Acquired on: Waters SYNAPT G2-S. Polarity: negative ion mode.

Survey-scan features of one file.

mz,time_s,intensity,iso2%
447.131,274,6.1e3,-
268.156,275,3.0e5,1
537.320,275,1.4e4,-
388.106,275,1.3e4,6
559.302,275,8.5e3,-
186.113,279,1.2e5,1
395.217,279,1.0e4,-
306.063,279,8.2e3,5
267.161,283,7.2e3,-
225.077,286,1.3e4,-
261.114,286,7.7e3,-
363.019,288,1.1e4,-
488.161,294,8.5e3,11
264.074,295,6.9e3,-
291.001,296,7.7e3,-
373.188,297,1.3e5,2
747.384,297,8.2e3,-
493.138,297,7.7e3,6
441.175,297,7.0e3,-
240.124,300,8.6e3,-
323.117,303,2.6e4,6
155.107,303,1.1e4,-
387.203,303,8.2e3,4
259.098,305,1.5e4,-
387.167,307,1.2e4,-
203.129,315,7.0e3,-
383.172,316,2.7e4,4
452.197,317,6.6e3,-
186.114,326,1.1e4,-
449.110,326,7.3e3,5
203.129,327,1.4e4,-
253.051,330,1.1e5,-
155.108,331,1.4e4,-
199.098,331,8.0e3,-
221.080,331,7.1e3,-
371.081,332,8.4e3,-
255.066,333,2.1e4,-
349.003,336,2.3e4,4
301.130,338,7.6e3,-
375.167,339,2.5e4,-
385.188,339,1.8e4,-
443.099,340,1.1e4,-
269.046,340,8.4e3,-
449.110,341,6.3e3,-
198.113,342,2.8e4,-
373.130,343,6.1e3,-
155.107,343,5.9e3,-
285.134,344,6.3e3,-
387.167,347,5.2e4,-
467.215,347,1.5e4,-
421.209,347,8.2e3,-
360.149,351,3.3e4,4
391.198,351,6.3e3,-
198.113,352,2.1e4,-
269.176,352,9.9e3,-
503.084,352,9.2e3,-
419.229,352,7.1e3,-
201.113,353,2.8e5,1
139.112,353,1.9e4,-
223.095,353,1.8e4,-
256.156,353,1.4e4,-
387.203,353,1.4e4,-
703.370,354,2.0e4,8
445.209,355,6.6e3,-
433.115,357,2.0e5,3
257.082,357,1.5e4,-
487.089,357,1.0e4,-
455.096,357,9.5e3,-
320.151,357,8.3e3,-
358.134,359,9.8e3,-
201.113,360,9.7e4,-
387.203,361,3.9e4,-
360.149,361,2.7e4,8
431.193,361,1.7e4,-
415.198,362,9.3e3,-
413.219,362,9.1e3,-
525.036,362,6.1e3,-
321.044,363,2.3e5,4
337.039,363,7.4e4,5
402.171,363,4.3e4,-
364.998,363,9.0e3,-
389.219,364,6.8e4,3
465.199,366,1.8e4,-
563.272,368,7.0e3,-
459.094,371,7.1e3,-
360.149,372,9.0e3,-
242.140,374,9.5e3,-
401.182,375,2.5e4,-
401.218,375,1.5e4,-
286.166,376,6.3e4,-
415.198,376,1.4e4,-
409.170,376,8.6e3,-
303.145,378,3.5e5,-
349.003,378,9.4e4,5
355.140,379,1.7e5,-
302.107,380,3.6e4,4
203.129,380,7.1e3,-
461.110,380,6.1e3,-
445.115,381,2.4e4,-
373.151,383,1.1e5,-
512.270,383,7.7e3,-
331.140,383,6.6e3,-
415.198,385,4.8e5,3
831.404,385,1.2e4,-
387.166,385,9.6e3,-
483.185,385,7.3e3,-
269.046,386,1.0e5,2
198.113,387,3.1e4,-
459.094,387,2.2e4,-
290.143,387,1.3e4,-
283.061,387,7.9e3,-
401.219,388,1.4e4,-
212.129,388,6.0e3,-
413.219,389,8.2e3,-
415.234,390,2.1e4,-
719.315,390,7.7e3,-
487.088,391,1.3e4,-
376.144,391,7.5e3,-
569.334,392,1.3e5,-
329.161,392,7.8e4,-
467.193,392,8.5e3,-
253.144,392,7.4e3,-
353.034,393,2.6e4,6
401.182,393,1.5e4,-
955.460,393,1.3e4,-
273.077,393,7.7e3,-
305.161,395,3.0e4,-
383.172,396,2.7e4,-
371.135,396,2.6e4,-
212.129,396,1.3e4,-
355.140,396,1.0e4,-
215.129,396,9.4e3,-
317.161,396,8.3e3,-
387.203,397,2.4e4,-
401.219,398,1.1e4,8
405.189,398,8.6e3,-
327.218,399,1.4e4,-
183.102,399,9.6e3,-
329.161,400,1.0e4,-
360.149,400,8.0e3,11
201.113,400,6.0e3,-
244.156,401,5.9e4,-
316.123,401,3.1e4,5
415.234,401,2.2e4,-
481.209,402,3.5e4,6
222.113,402,2.1e4,-
544.297,402,6.4e3,11
212.129,403,7.9e3,-
242.176,403,6.1e3,-
385.187,403,6.0e3,-
224.129,404,6.5e3,-
415.198,405,2.1e4,-
233.095,405,8.3e3,-
317.161,407,2.6e4,-
553.340,407,1.4e4,-
277.024,408,4.6e4,-
461.147,408,9.0e3,-
429.178,408,8.4e3,-
212.129,408,6.2e3,-
198.113,409,2.2e4,-
363.019,409,1.4e4,7
329.234,410,4.8e4,3
379.177,410,1.6e4,-
328.123,410,1.3e4,-
397.062,411,6.2e3,-
226.145,412,7.5e3,-
224.129,413,2.4e4,-
793.441,414,2.5e4,-
401.219,414,9.5e3,-
514.286,415,6.5e4,8
214.145,415,1.2e4,-
327.219,415,7.1e3,-
267.066,416,6.9e3,-
431.229,416,6.9e3,-
347.024,417,9.6e3,5
258.171,417,6.9e3,-
407.009,419,6.6e3,9
379.014,420,2.0e4,8
299.056,420,8.5e3,3
343.177,421,4.4e4,-
496.275,422,7.1e3,9
277.144,424,1.5e4,-
319.177,425,1.7e4,-
393.192,425,1.0e4,3
957.510,426,6.1e3,-
266.140,428,5.6e4,-
941.515,430,1.2e5,-
987.521,430,9.3e4,-
329.234,430,6.2e3,-
912.507,435,3.4e4,-
957.509,435,2.4e4,-
795.457,436,1.1e4,-
407.281,441,1.4e4,-
345.192,441,1.1e4,-
251.129,443,3.5e4,1
525.248,443,6.1e3,6
371.208,444,2.4e5,-
227.129,444,1.6e4,-
439.196,444,8.6e3,-
1067.547,445,9.5e3,20
346.170,445,7.8e3,-
283.061,445,7.3e3,-
1113.551,446,7.1e3,23
330.138,447,2.0e4,6
335.060,449,1.5e4,4
363.018,450,1.1e4,8
347.208,452,1.7e4,-
351.181,453,6.8e3,-
311.223,454,7.4e3,-
498.290,461,7.3e3,6
385.223,467,6.9e4,-
344.154,468,6.5e4,5
313.238,468,1.8e4,-
313.239,472,8.7e3,-
311.223,476,6.1e3,-
631.386,478,1.4e4,-
293.212,486,9.1e3,-
315.254,490,1.1e4,-
723.382,497,7.4e3,-
476.279,499,3.7e4,-
564.331,500,1.0e5,-
504.310,500,4.6e4,-
295.228,503,3.4e4,-
595.291,508,6.6e3,10
293.212,510,8.2e3,-
540.332,516,8.9e4,-
480.311,516,3.6e4,-
566.348,524,2.2e4,-
506.326,524,8.2e3,-
526.353,527,1.5e4,-
466.331,527,1.2e4,-
295.228,527,8.8e3,-
301.158,529,2.5e4,2
347.187,531,1.2e4,4
299.096,531,9.8e3,-
415.251,535,7.3e3,-
299.260,536,1.4e4,3
311.202,545,7.8e3,-
361.203,548,2.5e4,4
401.144,552,1.1e4,-
415.250,554,1.5e4,-
377.143,556,2.6e4,-
277.217,556,9.4e3,-
271.228,564,7.3e3,-
327.127,565,3.3e4,-
429.266,565,1.1e4,-
351.218,565,7.1e3,4
353.143,569,4.8e4,-
253.217,569,9.0e3,-
303.233,570,1.0e4,-
399.255,573,1.3e4,-
365.234,575,6.8e3,-
379.159,576,1.9e5,6
279.233,576,1.4e5,-
347.221,576,9.5e3,-
377.164,576,6.5e3,-
341.143,581,2.0e4,-
413.270,581,9.0e3,-
317.176,585,2.5e4,3
355.158,599,9.9e4,6
255.233,599,7.5e3,-
381.174,601,1.1e5,7
281.249,601,2.8e4,-
331.192,609,1.1e4,-
116.928,609,5.8e3,-
265.148,615,6.6e4,5
836.583,622,1.9e4,15
297.153,633,2.0e4,7
309.174,636,2.7e4,-
279.164,639,6.7e3,5
383.190,640,3.2e4,7
353.201,647,1.6e4,7
421.228,655,4.5e4,4
397.227,655,8.7e3,8
311.169,656,5.6e4,2
293.180,658,6.8e4,4
325.185,680,3.4e4,6
337.206,680,1.4e4,-
339.201,712,1.0e4,7
199.997,797,1.1e4,-
207.994,797,1.1e4,-
353.034,797,1.0e4,-
337.039,797,8.4e3,-
215.992,797,8.3e3,-
438.978,797,6.8e3,-
321.044,797,6.2e3,-
258.992,797,6.0e3,-
213.976,797,5.9e3,-
174.956,802,2.9e4,-
304.914,802,2.0e4,-
322.887,802,9.5e3,-
130.966,802,8.3e3,-
190.928,810,8.1e3,-
